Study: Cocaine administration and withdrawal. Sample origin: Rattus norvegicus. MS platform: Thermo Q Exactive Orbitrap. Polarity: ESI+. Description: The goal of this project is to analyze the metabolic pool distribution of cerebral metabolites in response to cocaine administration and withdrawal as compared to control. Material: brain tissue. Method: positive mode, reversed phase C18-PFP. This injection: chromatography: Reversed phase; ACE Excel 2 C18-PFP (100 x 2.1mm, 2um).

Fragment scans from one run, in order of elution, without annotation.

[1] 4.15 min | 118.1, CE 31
BIG PEAKS (> 20 %): m/z 72.1

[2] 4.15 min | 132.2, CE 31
BIG PEAKS (> 20 %): m/z 86.1

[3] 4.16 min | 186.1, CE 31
BIG PEAKS (> 20 %): m/z 167.0, 110.0, 169.0, 153.1, 168.1, 155.2, 157.1
MID-SIZE PEAKS (5–20 %): m/z 139.1, 154.2, 140.2, 123.2, 149.2, 170.0, 111.2

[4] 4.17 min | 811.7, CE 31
BIG PEAKS (> 20 %): m/z 745.9, 745.2, 795.1, 495.0, 801.8, 680.9
MID-SIZE PEAKS (5–20 %): m/z 796.0, 594.4, 778.9, 793.7, 797.5, 721.4, 739.5, 799.9

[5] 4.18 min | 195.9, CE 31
BIG PEAKS (> 20 %): m/z 164.0
MID-SIZE PEAKS (5–20 %): m/z 163.3, 134.1, 177.1, 178.1, 151.1, 135.2
SMALL PEAKS (≤ 5 %): m/z 167.1, 154.1

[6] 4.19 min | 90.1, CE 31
BIG PEAKS (> 20 %): m/z 61.9, 72.0
SMALL PEAKS (≤ 5 %): m/z 60.5, 57.1

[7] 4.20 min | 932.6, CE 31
BIG PEAKS (> 20 %): m/z 864.7, 858.7, 738.6, 637.0
MID-SIZE PEAKS (5–20 %): m/z 538.0, 707.3, 795.1
SMALL PEAKS (≤ 5 %): m/z 759.5, 579.3, 864.1, 893.9

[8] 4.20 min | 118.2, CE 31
BIG PEAKS (> 20 %): m/z 72.1

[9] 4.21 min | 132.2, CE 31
BIG PEAKS (> 20 %): m/z 86.1

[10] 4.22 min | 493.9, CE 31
BIG PEAKS (> 20 %): m/z 482.4

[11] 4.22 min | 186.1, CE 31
BIG PEAKS (> 20 %): m/z 167.1, 169.0, 110.1, 168.3, 157.1
MID-SIZE PEAKS (5–20 %): m/z 123.2, 139.1, 154.0, 149.1, 140.1, 153.0, 86.1, 151.1, 170.0

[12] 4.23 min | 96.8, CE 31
BIG PEAKS (> 20 %): m/z 69.0, 79.2, 55.2
MID-SIZE PEAKS (5–20 %): m/z 67.1

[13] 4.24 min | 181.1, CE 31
BIG PEAKS (> 20 %): m/z 134.1, 133.2, 149.0, 135.1
MID-SIZE PEAKS (5–20 %): m/z 163.1, 162.0
SMALL PEAKS (≤ 5 %): m/z 132.2

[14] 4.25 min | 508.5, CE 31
BIG PEAKS (> 20 %): m/z 497.0
SMALL PEAKS (≤ 5 %): m/z 349.9, 320.6, 305.8, 273.6

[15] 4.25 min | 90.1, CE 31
BIG PEAKS (> 20 %): m/z 72.1, 61.9
MID-SIZE PEAKS (5–20 %): m/z 61.0, 73.2, 59.8
SMALL PEAKS (≤ 5 %): m/z 90.1

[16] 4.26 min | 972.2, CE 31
BIG PEAKS (> 20 %): m/z 928.0, 890.7, 927.1, 922.4, 889.8
MID-SIZE PEAKS (5–20 %): m/z 921.4, 953.9, 870.8, 956.8, 958.5, 954.8, 923.4, 952.8, 908.8

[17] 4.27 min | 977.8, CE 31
BIG PEAKS (> 20 %): m/z 960.5, 885.6, 932.3, 933.4, 959.2, 961.7, 958.5, 926.5, 894.8, 917.1, 936.6, 923.3, 963.3, 886.6

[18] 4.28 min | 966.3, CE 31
BIG PEAKS (> 20 %): m/z 922.5, 882.8, 916.6
MID-SIZE PEAKS (5–20 %): m/z 884.8, 883.4, 826.5, 934.6, 557.8
SMALL PEAKS (≤ 5 %): m/z 501.2, 935.7, 806.2, 874.2, 870.6, 878.9

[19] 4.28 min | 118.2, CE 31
BIG PEAKS (> 20 %): m/z 72.1

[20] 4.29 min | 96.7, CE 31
BIG PEAKS (> 20 %): m/z 69.1, 79.1, 55.0
MID-SIZE PEAKS (5–20 %): m/z 97.0, 81.3

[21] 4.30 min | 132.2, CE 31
BIG PEAKS (> 20 %): m/z 86.1

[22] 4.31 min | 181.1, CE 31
BIG PEAKS (> 20 %): m/z 134.1, 133.2, 135.1, 149.0, 163.1
MID-SIZE PEAKS (5–20 %): m/z 162.1
SMALL PEAKS (≤ 5 %): m/z 132.2

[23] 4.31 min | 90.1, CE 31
BIG PEAKS (> 20 %): m/z 72.1, 61.5, 62.2
MID-SIZE PEAKS (5–20 %): m/z 60.5, 90.2
SMALL PEAKS (≤ 5 %): m/z 73.2, 58.2

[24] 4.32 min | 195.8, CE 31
BIG PEAKS (> 20 %): m/z 164.1, 163.2
MID-SIZE PEAKS (5–20 %): m/z 177.1, 178.1, 151.0, 154.1
SMALL PEAKS (≤ 5 %): m/z 150.1, 135.2, 179.1, 167.1, 149.1, 134.1

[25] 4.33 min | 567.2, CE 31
BIG PEAKS (> 20 %): m/z 555.7
MID-SIZE PEAKS (5–20 %): m/z 273.7, 251.6, 335.1, 221.1, 349.8, 546.7, 305.8, 229.5, 291.2, 364.5
SMALL PEAKS (≤ 5 %): m/z 541.0, 532.0, 295.6

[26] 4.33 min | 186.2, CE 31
BIG PEAKS (> 20 %): m/z 169.1, 167.0, 110.1, 168.2, 123.2
MID-SIZE PEAKS (5–20 %): m/z 139.2, 157.0, 151.0, 140.1, 141.1, 154.0, 153.1, 126.2, 95.2

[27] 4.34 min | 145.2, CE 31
BIG PEAKS (> 20 %): m/z 85.1, 127.1
MID-SIZE PEAKS (5–20 %): m/z 99.1, 101.0, 86.1, 98.1
SMALL PEAKS (≤ 5 %): m/z 103.1, 116.2

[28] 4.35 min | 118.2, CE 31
BIG PEAKS (> 20 %): m/z 72.2

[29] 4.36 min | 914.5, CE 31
BIG PEAKS (> 20 %): m/z 896.5, 895.7, 878.1, 897.4, 869.7, 899.4, 904.9, 879.0, 875.4, 868.4, 876.3, 860.4, 759.9, 900.5

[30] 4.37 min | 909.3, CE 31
BIG PEAKS (> 20 %): m/z 865.2, 790.8, 859.2
MID-SIZE PEAKS (5–20 %): m/z 827.6, 791.5, 542.3, 889.7, 890.3, 725.4, 563.8
SMALL PEAKS (≤ 5 %): m/z 864.6, 573.0, 507.1, 867.5
